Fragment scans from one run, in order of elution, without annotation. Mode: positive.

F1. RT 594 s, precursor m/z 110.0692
Peak m/z|norm. int. %
97.008|4
110.071|100

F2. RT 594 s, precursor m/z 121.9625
Peak m/z|norm. int. %
83.058|6
121.966|100

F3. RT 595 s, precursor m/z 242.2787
Peak m/z|norm. int. %
90.975|64
107.966|100
152.966|34
158.078|50
159.095|44
160.080|56
175.029|50
175.955|94
201.089|32
214.139|88

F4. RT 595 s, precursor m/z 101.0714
Peak m/z|norm. int. %
83.086|7
101.071|100

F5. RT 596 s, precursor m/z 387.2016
Peak m/z|norm. int. %
90.978|9
148.006|6
151.012|4
151.968|4
164.083|4
167.997|8
168.041|5
169.032|8
183.067|4
195.970|4
198.086|4
206.988|4
216.000|4
216.912|7
235.171|4
243.113|4
255.123|8
274.030|4
385.218|5
385.251|18
385.290|8
387.198|100

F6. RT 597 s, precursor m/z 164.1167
Peak m/z|norm. int. %
84.043|5
122.063|6
122.911|7
123.052|8
123.093|6
124.086|100
125.074|10
141.064|6
145.955|7
147.094|4
148.090|4
164.117|31

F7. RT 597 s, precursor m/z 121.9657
Peak m/z|norm. int. %
83.059|6
107.064|9
121.966|100

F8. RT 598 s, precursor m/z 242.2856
Peak m/z|norm. int. %
90.976|14
91.979|5
106.944|3
107.965|10
158.096|4
159.096|3
160.089|3
173.982|3
186.100|5
189.104|3
195.969|4
200.084|4
242.287|100

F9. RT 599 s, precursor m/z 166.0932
Peak m/z|norm. int. %
124.087|100
125.079|9
149.088|8

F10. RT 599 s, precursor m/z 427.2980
Peak m/z|norm. int. %
90.973|5
103.006|6
104.010|5
158.965|14
166.018|6
190.019|13
190.899|6
223.002|8
226.950|34
256.965|6
268.055|7
272.941|6
295.145|8
301.010|8
312.053|5
359.044|8
365.182|8
378.192|8
425.095|5
425.255|7
425.315|7
427.301|100

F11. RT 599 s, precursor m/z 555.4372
Peak m/z|norm. int. %
80.947|13
87.974|8
136.889|13
170.034|8
203.125|11
216.912|8
226.957|11
235.013|8
247.108|9
273.180|24
295.103|9
327.224|39
328.225|11
369.142|8
396.017|10
412.339|11
536.385|10
552.645|21
553.249|22
553.343|26
553.852|24
555.434|100

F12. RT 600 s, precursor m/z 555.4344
Peak m/z|norm. int. %
89.061|7
104.002|9
135.005|8
163.076|10
190.975|9
200.956|8
214.115|8
226.948|17
262.156|8
273.180|35
274.067|16
324.101|9
327.225|39
337.119|8
381.175|11
403.252|8
552.653|10
553.261|13
553.351|61
553.660|13
553.853|25
555.437|100

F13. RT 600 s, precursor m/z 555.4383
Peak m/z|norm. int. %
87.046|21
137.096|6
139.112|7
184.889|13
195.975|10
226.957|12
239.246|7
273.180|15
274.181|8
294.933|8
299.197|9
310.753|7
327.224|17
328.201|8
552.349|11
552.553|6
552.633|9
553.271|22
553.310|13
553.353|45
553.838|11
555.435|100

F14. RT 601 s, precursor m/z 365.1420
Peak m/z|norm. int. %
80.948|16
90.978|49
158.965|45
163.005|19
179.066|25
194.094|24
195.973|20
205.123|18
209.088|28
226.949|100
227.955|26
228.961|24
231.067|24
261.183|19
265.145|20
319.021|16
319.054|28
321.034|15
348.334|24
363.126|16
363.197|16
363.261|17

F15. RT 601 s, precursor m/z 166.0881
Peak m/z|norm. int. %
124.087|100
125.083|12
148.091|6

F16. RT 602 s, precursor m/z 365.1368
Peak m/z|norm. int. %
90.977|20
108.123|3
121.045|2
121.063|4
137.057|6
151.098|4
158.964|11
161.020|3
162.992|3
169.985|2
195.973|5
205.118|3
226.953|18
236.984|2
252.873|3
276.099|3
280.951|2
286.011|2
362.375|2
363.140|4
363.190|4
365.134|100

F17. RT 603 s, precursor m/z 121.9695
Peak m/z|norm. int. %
82.065|5
95.059|5
120.070|4
121.967|100

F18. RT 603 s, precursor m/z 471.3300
Peak m/z|norm. int. %
106.965|5
147.015|6
165.093|6
170.025|5
173.990|8
174.090|5
181.094|8
181.126|5
192.016|6
223.093|6
252.995|7
295.894|13
296.160|5
337.104|6
360.958|6
386.958|5
401.144|5
426.320|5
426.889|6
429.073|5
469.277|7
471.327|100

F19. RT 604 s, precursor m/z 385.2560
Peak m/z|norm. int. %
80.948|27
90.976|13
100.109|10
137.056|17
139.113|9
152.964|11
165.054|11
170.028|8
178.165|8
191.015|25
193.088|12
212.924|8
216.006|12
218.916|10
252.874|7
254.046|12
297.245|8
316.189|11
326.174|12
341.195|22
383.278|100
385.256|58

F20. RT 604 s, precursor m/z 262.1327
Peak m/z|norm. int. %
90.973|42
125.033|48
126.029|27
194.040|23
194.157|21
205.132|26
212.121|30
215.082|19
244.182|20
247.094|16
262.136|100

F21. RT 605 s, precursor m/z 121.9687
Peak m/z|norm. int. %
121.079|12
121.968|100
122.096|62

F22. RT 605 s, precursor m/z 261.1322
Peak m/z|norm. int. %
90.977|5
91.976|4
108.989|4
125.838|3
126.029|12
149.006|5
158.966|3
189.094|5
202.117|3
217.045|4
218.136|5
261.131|100

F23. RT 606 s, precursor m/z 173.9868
Peak m/z|norm. int. %
131.999|64
135.067|100

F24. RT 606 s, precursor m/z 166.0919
Peak m/z|norm. int. %
124.087|100
125.079|15

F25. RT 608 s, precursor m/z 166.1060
Peak m/z|norm. int. %
81.042|7
83.060|5
108.009|5
124.087|100
125.083|14
148.091|5

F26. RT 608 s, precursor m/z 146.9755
Peak m/z|norm. int. %
121.969|5
122.970|4
123.965|100
133.960|7

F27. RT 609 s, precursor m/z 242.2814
Peak m/z|norm. int. %
87.978|37
90.980|100
95.047|46
106.947|46
123.069|33
159.066|30
173.987|37
174.013|48
175.030|30
188.116|31
195.969|39
198.991|35
202.127|39
214.143|35
226.142|83

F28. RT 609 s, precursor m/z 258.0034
Peak m/z|norm. int. %
87.974|26
90.977|100
104.008|45
107.087|9
108.989|8
113.059|9
122.021|8
148.009|7
149.083|5
154.972|15
189.013|5
190.021|35
191.008|14
215.131|7
217.044|7
217.144|7
218.104|6
229.061|5
255.865|12
256.142|5
256.244|6
256.264|8

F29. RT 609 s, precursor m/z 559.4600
Peak m/z|norm. int. %
111.044|26
123.113|26
158.962|100
226.946|40
229.013|29
231.060|27
233.029|35
242.846|29
248.036|26
262.021|26
288.186|38
323.040|29
346.982|33
352.977|29
458.277|36
466.938|26
495.271|34
515.328|69
516.324|58
524.899|29
556.364|41
557.364|48

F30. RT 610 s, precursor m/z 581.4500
Peak m/z|norm. int. %
81.030|37
170.030|40
172.982|30
195.970|87
226.948|36
255.129|30
263.953|69
295.898|34
301.210|34
312.055|44
318.884|28
321.909|28
326.120|38
331.945|39
375.133|29
399.931|98
467.924|28
578.331|35
579.297|36
579.361|58
579.814|43
581.454|100

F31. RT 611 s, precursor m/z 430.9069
Peak m/z|norm. int. %
90.976|26
91.980|4
135.010|5
140.858|4
158.962|34
190.023|6
217.081|4
224.983|9
226.953|100
227.947|4
258.001|6
294.931|8
299.940|4
310.291|5
362.927|15
364.907|6
365.015|5
383.956|5
428.297|17
428.505|7
429.237|11
429.283|46

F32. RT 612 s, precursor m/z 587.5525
Peak m/z|norm. int. %
80.950|5
215.152|8
228.133|7
233.026|11
247.097|5
317.071|6
331.947|7
368.919|7
368.957|11
369.965|6
419.072|5
426.909|7
449.013|6
473.979|5
494.900|17
543.988|6
584.389|7
585.294|7
585.430|9
585.464|9
585.512|7
587.550|100

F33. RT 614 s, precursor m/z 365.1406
Peak m/z|norm. int. %
90.978|100
101.057|9
148.074|8
151.097|7
158.963|61
165.088|8
186.974|8
226.924|19
226.951|82
230.133|12
230.989|9
231.064|10
235.132|9
249.106|8
254.878|9
265.095|8
291.107|9
296.061|8
321.177|12
322.946|9
363.158|16
363.248|8

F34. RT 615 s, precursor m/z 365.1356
Peak m/z|norm. int. %
82.940|4
90.976|15
91.977|2
138.951|2
146.994|3
158.963|32
162.999|6
168.038|3
221.117|2
226.951|27
228.928|3
228.954|2
231.049|3
249.187|3
277.133|3
289.253|2
308.236|2
321.146|2
363.086|2
363.144|8
363.183|7
365.138|100

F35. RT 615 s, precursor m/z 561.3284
Peak m/z|norm. int. %
90.978|15
124.090|5
133.093|5
158.967|10
226.950|18
235.026|4
235.152|7
276.087|4
282.267|6
295.897|4
337.113|5
355.211|5
376.969|4
423.204|5
473.291|5
515.313|10
516.335|5
517.616|5
559.310|8
559.378|96
559.515|100
561.323|97

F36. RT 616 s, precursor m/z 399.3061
Peak m/z|norm. int. %
123.015|4
123.042|3
152.959|4
179.110|6
183.141|3
190.019|4
196.101|4
199.081|5
203.181|5
205.043|3
226.940|6
231.097|3
233.023|3
259.116|4
263.957|10
267.120|4
283.259|4
294.139|6
328.112|3
354.233|4
357.180|4
399.309|100

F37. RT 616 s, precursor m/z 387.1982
Peak m/z|norm. int. %
123.040|10
134.833|4
152.009|3
168.039|8
169.034|7
178.124|3
181.089|4
195.973|4
196.975|4
221.054|4
226.895|4
238.977|3
244.102|4
255.121|5
257.943|4
258.958|5
326.948|4
329.155|3
385.172|5
385.257|16
385.299|6
387.199|100

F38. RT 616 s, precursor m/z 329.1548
Peak m/z|norm. int. %
83.085|4
90.976|31
108.988|3
122.985|4
125.022|6
129.119|4
148.085|4
149.061|5
158.962|6
162.998|4
190.903|5
190.995|4
207.124|7
213.016|4
216.038|5
229.200|4
249.110|4
255.125|4
262.930|4
263.952|3
327.143|7
329.156|100

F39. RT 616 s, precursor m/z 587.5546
Peak m/z|norm. int. %
167.041|7
227.958|9
269.054|10
277.133|8
284.994|10
291.228|8
294.974|10
319.058|9
353.234|8
356.917|9
368.946|11
386.947|9
426.208|9
494.902|18
531.203|9
544.816|9
584.369|8
584.477|8
584.897|17
585.105|13
585.466|12
587.550|100

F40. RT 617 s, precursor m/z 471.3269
Peak m/z|norm. int. %
87.969|6
90.975|8
101.071|7
148.010|14
151.070|5
186.897|5
191.014|5
197.081|6
210.049|5
215.999|5
234.033|5
258.995|7
281.135|5
336.934|5
337.106|8
338.115|5
345.240|5
369.119|5
369.191|5
469.246|7
469.340|5
471.327|100

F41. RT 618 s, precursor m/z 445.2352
Peak m/z|norm. int. %
82.935|6
90.979|7
101.074|7
163.001|7
163.077|9
195.975|20
211.091|7
213.985|7
225.032|7
226.953|18
231.227|5
256.217|7
263.958|17
307.088|6
319.150|7
331.945|8
332.265|7
389.171|6
399.237|13
443.282|18
443.330|57
445.237|100

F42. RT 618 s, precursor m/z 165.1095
Peak m/z|norm. int. %
83.061|17
84.049|7
107.062|8
124.086|100
125.077|7
148.080|7

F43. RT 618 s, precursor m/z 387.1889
Peak m/z|norm. int. %
105.004|16
117.957|16
123.008|14
147.013|24
168.031|26
169.033|41
173.991|14
178.087|16
195.966|15
216.928|26
218.919|16
249.977|15
255.120|33
299.013|19
312.152|24
317.210|17
341.012|22
341.190|34
342.168|18
344.341|14
385.182|28
385.255|100

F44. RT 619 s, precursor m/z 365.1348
Peak m/z|norm. int. %
81.070|3
87.042|3
90.977|24
92.982|4
108.970|4
123.041|6
132.978|3
158.964|23
162.997|4
224.099|3
226.952|37
227.024|5
227.958|4
228.093|3
231.059|4
235.962|4
243.109|6
288.266|3
296.133|4
307.155|6
363.212|12
365.137|100

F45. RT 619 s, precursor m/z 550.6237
Peak m/z|norm. int. %
123.118|4
152.977|5
158.964|8
161.012|5
200.123|6
205.156|6
214.968|5
243.939|4
247.052|5
275.105|5
298.346|25
335.191|7
336.011|4
343.153|6
377.157|5
387.251|5
405.237|6
449.298|5
460.532|4
475.090|5
479.982|5
550.625|100

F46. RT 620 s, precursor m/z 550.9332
Peak m/z|norm. int. %
81.042|55
87.045|47
125.086|75
167.072|58
188.015|73
209.080|49
211.942|53
223.089|49
262.143|51
298.336|49
299.352|100
319.208|47
341.034|75
345.253|62
368.963|47
439.291|49
478.084|60
505.219|51
530.341|49
548.525|95
549.239|58
549.343|91

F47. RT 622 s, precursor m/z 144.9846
Peak m/z|norm. int. %
121.966|100
131.961|13
144.981|20

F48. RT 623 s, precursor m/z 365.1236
Peak m/z|norm. int. %
90.978|66
95.986|10
108.992|9
123.044|16
158.961|77
160.968|11
162.998|8
178.090|9
221.080|10
226.952|100
228.998|8
230.987|9
243.064|9
245.155|9
296.908|10
298.999|8
299.672|11
303.124|15
305.139|12
307.150|12
307.191|8
363.172|20

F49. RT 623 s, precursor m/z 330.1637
Peak m/z|norm. int. %
77.039|20
90.958|15
90.976|24
125.074|13
137.055|19
147.014|16
160.971|15
161.068|21
161.092|13
165.117|17
177.038|15
179.106|14
184.886|13
215.073|19
240.272|16
245.005|14
256.120|13
263.126|15
263.957|31
275.187|13
293.214|21
330.160|100

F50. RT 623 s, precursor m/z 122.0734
Peak m/z|norm. int. %
103.957|12
122.072|100

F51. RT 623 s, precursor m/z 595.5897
Peak m/z|norm. int. %
133.087|16
158.966|14
184.986|10
190.998|9
195.968|29
198.995|9
213.982|13
215.062|10
226.955|23
235.961|32
259.002|11
263.963|18
300.945|13
303.955|10
308.954|11
331.949|22
362.908|13
368.964|36
423.234|12
504.921|100
506.906|10
593.552|11

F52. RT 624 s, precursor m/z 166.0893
Peak m/z|norm. int. %
84.043|4
124.086|100
125.074|7
148.088|14

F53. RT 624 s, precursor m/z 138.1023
Peak m/z|norm. int. %
80.051|4
96.078|6
138.104|100

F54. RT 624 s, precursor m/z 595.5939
Peak m/z|norm. int. %
147.012|10
158.964|8
181.094|8
190.017|8
195.971|16
217.951|8
226.945|6
263.958|10
313.044|7
321.000|6
326.000|8
331.947|13
368.949|21
369.980|7
386.967|14
436.940|9
467.957|9
504.926|100
505.927|11
547.380|7
593.341|8
593.896|10

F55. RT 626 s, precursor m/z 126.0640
Peak m/z|norm. int. %
84.056|18
97.077|5
108.083|4
124.091|15
126.067|100

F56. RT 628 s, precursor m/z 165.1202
Peak m/z|norm. int. %
78.976|5
83.060|7
84.044|14
106.064|4
107.072|4
121.062|4
124.086|100
125.081|7
148.077|4

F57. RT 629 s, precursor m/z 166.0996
Peak m/z|norm. int. %
84.043|8
124.087|61
125.075|8
148.088|8
166.098|100

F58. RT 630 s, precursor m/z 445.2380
Peak m/z|norm. int. %
89.060|4
90.980|6
95.989|6
105.005|4
147.015|7
171.021|4
195.965|8
233.027|5
263.958|4
331.020|4
331.954|9
371.210|4
377.194|4
381.195|5
391.739|6
396.118|4
399.228|8
399.276|5
399.920|5
443.222|4
443.334|44
445.239|100

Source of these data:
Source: Homo sapiens
Mass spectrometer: impact
This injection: extract: ethanol-water (9:1); clinical group: healthy; time: day 0; method: C18 reverse phase, ESI positive, Maxis Impact HD; material: feces
Study: Malawi Legume Study
Tags: Stool, metabolomics
